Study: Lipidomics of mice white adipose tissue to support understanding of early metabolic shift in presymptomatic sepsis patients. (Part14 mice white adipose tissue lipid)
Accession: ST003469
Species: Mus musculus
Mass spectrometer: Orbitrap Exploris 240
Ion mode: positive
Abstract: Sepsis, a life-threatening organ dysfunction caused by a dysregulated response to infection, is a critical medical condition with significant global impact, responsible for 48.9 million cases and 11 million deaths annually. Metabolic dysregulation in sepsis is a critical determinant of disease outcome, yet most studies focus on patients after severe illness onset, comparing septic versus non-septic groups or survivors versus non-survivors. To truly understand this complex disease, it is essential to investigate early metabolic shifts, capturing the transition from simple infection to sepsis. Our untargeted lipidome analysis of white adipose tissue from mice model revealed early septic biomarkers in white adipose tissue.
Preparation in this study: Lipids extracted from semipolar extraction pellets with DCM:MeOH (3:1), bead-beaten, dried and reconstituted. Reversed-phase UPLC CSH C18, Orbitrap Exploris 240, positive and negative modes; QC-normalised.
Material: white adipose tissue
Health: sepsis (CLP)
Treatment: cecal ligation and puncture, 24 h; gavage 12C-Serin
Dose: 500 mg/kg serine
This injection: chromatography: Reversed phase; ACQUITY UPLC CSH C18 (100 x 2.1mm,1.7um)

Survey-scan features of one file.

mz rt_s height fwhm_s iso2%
1155.183 848 2.6e5 4 -
1295.289 848 2.3e5 7 -
830.687 848 2.2e5 5 -
1307.291 848 2.1e5 5 -
1206.301 849 2.5e6 3 -
1192.315 849 1.4e6 5 38
1262.357 849 8.2e5 3 -
982.252 849 6.2e5 4 89
1356.251 849 6.0e5 6 -
1354.253 849 4.2e5 6 -
1156.184 849 3.3e5 6 -
1117.363 849 3.1e5 3 -
1100.216 849 3.1e5 5 -
1011.252 849 2.9e5 3 -
371.241 849 2.2e5 9 -
1024.342 849 6.1e5 3 78
1052.373 849 4.5e5 3 77
1140.214 849 3.1e5 5 -
1038.352 849 3.1e5 3 -
759.226 849 2.4e5 10 -
1100.305 850 2.6e5 3 -
614.484 850 2.3e5 9 -
1204.238 851 1.8e6 4 -
1206.231 851 1.5e6 3 -
709.515 851 8.5e5 16 -
1202.226 851 4.2e5 3 -
1234.374 851 3.9e5 3 -
926.744 851 3.7e5 4 -
1310.299 851 3.1e5 11 -
740.640 851 2.7e5 5 -
1151.318 851 2.5e5 11 -
1224.304 851 1.6e6 5 -
1324.322 851 1.4e6 13 -
1326.321 851 6.6e5 14 -
1355.253 851 4.7e5 6 -
1188.376 851 2.9e5 9 -
888.303 852 9.8e5 3 75
1285.364 852 3.6e5 3 -
1476.244 852 3.4e5 11 -
771.258 852 3.2e5 3 -
1383.290 853 2.5e6 27 -
734.628 853 2.1e6 5 -
1386.288 853 1.8e6 9 -
1067.643 853 1.5e6 3 38
299.062 853 1.1e6 4 -
638.656 853 9.3e5 37 -
268.978 853 7.6e5 3 -
758.259 853 6.6e5 4 -
610.625 853 6.3e5 9 -
924.272 853 5.2e5 7 -
528.411 853 4.1e5 7 -
1254.328 853 3.6e5 6 -
432.280 853 3.0e5 24 -
1335.391 854 2.8e6 3 -
748.645 854 2.8e6 5 15
1294.566 854 2.7e6 4 -
1315.292 854 2.2e6 4 -
1321.379 854 1.5e6 4 -
1259.327 854 1.5e6 4 87
1280.365 854 1.3e6 10 -
355.070 854 1.2e6 4 -
359.028 854 1.2e6 3 -
1308.382 854 8.4e5 3 -
324.097 854 6.8e5 3 -
323.847 854 6.3e5 3 -
323.597 854 6.3e5 4 -
227.451 854 5.5e5 3 -
324.346 854 5.3e5 3 -
323.586 854 5.0e5 3 -
445.120 854 4.1e5 6 -
760.464 854 4.1e5 9 -
1146.331 854 4.1e5 6 -
698.255 854 4.0e5 37 -
926.269 854 4.0e5 6 -
616.463 854 3.5e5 7 -
556.442 854 3.4e5 32 -
452.394 854 2.9e5 13 -
1296.523 854 1.6e6 3 -
203.086 854 1.4e6 5 -
508.545 854 1.0e6 4 -
634.614 854 9.5e5 4 -
581.634 854 4.7e5 4 -
283.175 854 4.3e5 10 -
242.121 854 4.2e5 6 -
776.233 854 3.8e5 12 -
240.096 854 3.4e5 50 -
766.655 854 2.9e5 7 -
837.682 855 1.4e6 5 -
1357.316 855 7.8e5 5 -
753.542 855 7.7e5 3 -
1356.321 855 5.7e5 6 -
1284.364 856 6.7e5 10 -
1413.376 856 5.9e5 4 -
905.666 856 5.7e5 8 -
570.458 856 3.3e5 98 -
997.310 856 3.2e5 7 -
788.675 856 7.7e5 6 -
926.741 856 5.2e5 3 -
1163.343 856 4.6e5 3 -
1412.378 856 3.6e5 5 -
792.673 856 3.4e5 5 -
1075.303 856 2.9e5 9 -
610.184 856 2.2e5 7 -
884.733 857 7.2e5 6 -
889.688 857 5.6e5 4 -
749.485 857 4.3e5 3 -
1273.253 857 3.4e5 6 -
710.515 857 3.2e5 3 -
755.502 857 2.8e5 3 -
1333.222 857 2.8e5 15 -
1277.410 857 2.7e5 3 -
696.463 857 2.6e5 3 -
1040.335 857 2.3e5 10 -
1444.375 857 2.1e5 3 -
656.620 858 2.4e6 4 -
1322.316 858 2.2e6 5 -
642.603 858 1.6e6 4 -
597.545 858 1.5e6 4 -
687.515 858 1.3e6 3 -
341.305 858 1.3e6 4 -
313.274 858 1.2e6 3 -
1232.040 858 1.0e6 3 39
1211.109 858 7.9e5 3 -
1327.321 858 7.7e5 5 39
828.692 858 6.7e5 4 -
670.634 858 5.8e5 3 -
910.751 858 3.8e5 5 -
1308.300 858 3.5e5 5 -
1445.381 858 3.3e5 5 96
950.802 858 3.1e5 8 -
668.582 858 2.8e5 3 -
1368.269 858 2.7e5 10 -
750.407 858 2.6e5 3 -
628.551 858 2.4e5 7 -
1371.270 858 2.3e5 9 -
740.640 858 2.3e5 5 -
647.459 858 1.9e6 4 -
681.495 858 7.6e5 3 -
1390.191 858 4.8e5 6 -
912.764 858 4.1e5 3 -
1085.309 858 3.6e5 4 -
1477.344 858 2.5e5 6 -
1098.322 858 2.4e5 3 -
858.717 858 2.2e5 3 -
1284.281 858 2.1e5 5 -
1156.391 859 2.5e6 3 84
1112.340 859 1.2e6 4 -
1155.382 859 1.1e6 4 -
565.567 859 6.6e5 34 -
778.589 859 6.5e5 8 -
1242.080 859 5.4e5 3 -
677.486 859 4.6e5 4 -
1286.273 859 4.6e5 7 -
1369.269 859 4.0e5 10 -
1145.275 859 3.6e5 9 -
1285.274 859 3.5e5 5 -
1342.333 859 3.5e5 5 -
1084.305 859 3.1e5 5 -
1341.331 859 2.6e5 5 -
625.237 859 2.5e5 9 -
760.224 859 2.3e5 9 -
777.233 859 2.2e5 7 -
1142.384 860 2.8e6 4 -
640.588 860 1.7e6 4 -
721.596 860 1.4e6 5 -
716.640 860 1.1e6 4 -
1115.195 860 9.7e5 3 -
1115.516 860 9.5e5 3 -
1115.484 860 7.3e5 3 -
1099.327 860 7.2e5 3 47
1115.226 860 6.7e5 3 -
1037.270 860 6.0e5 3 90
1123.238 860 4.5e5 5 -
1141.367 860 3.9e5 3 -
699.255 860 3.8e5 7 -
285.010 860 3.7e5 2 -
876.728 860 3.6e5 7 -
624.237 860 3.4e5 10 -
782.084 860 2.8e5 3 -
476.307 860 2.4e5 10 -
915.704 860 2.4e5 5 -
1161.281 860 2.3e5 9 -
645.543 860 1.3e6 5 -
666.603 860 1.2e6 4 21
671.559 860 8.9e5 4 -
661.517 860 6.3e5 4 -
1146.265 860 4.6e5 5 -
223.064 860 3.0e5 20 -
752.560 860 2.7e5 6 -
710.393 860 2.5e5 6 -
344.228 860 2.4e5 55 -
1187.358 861 1.8e6 3 -
1186.358 861 1.4e6 3 -
950.285 861 5.2e5 3 -
687.535 861 3.0e5 3 -
1336.382 861 2.5e5 3 -
1281.306 862 9.3e5 3 72
1280.304 862 6.7e5 3 -
1011.325 862 5.7e5 3 -
1010.323 862 4.0e5 3 -
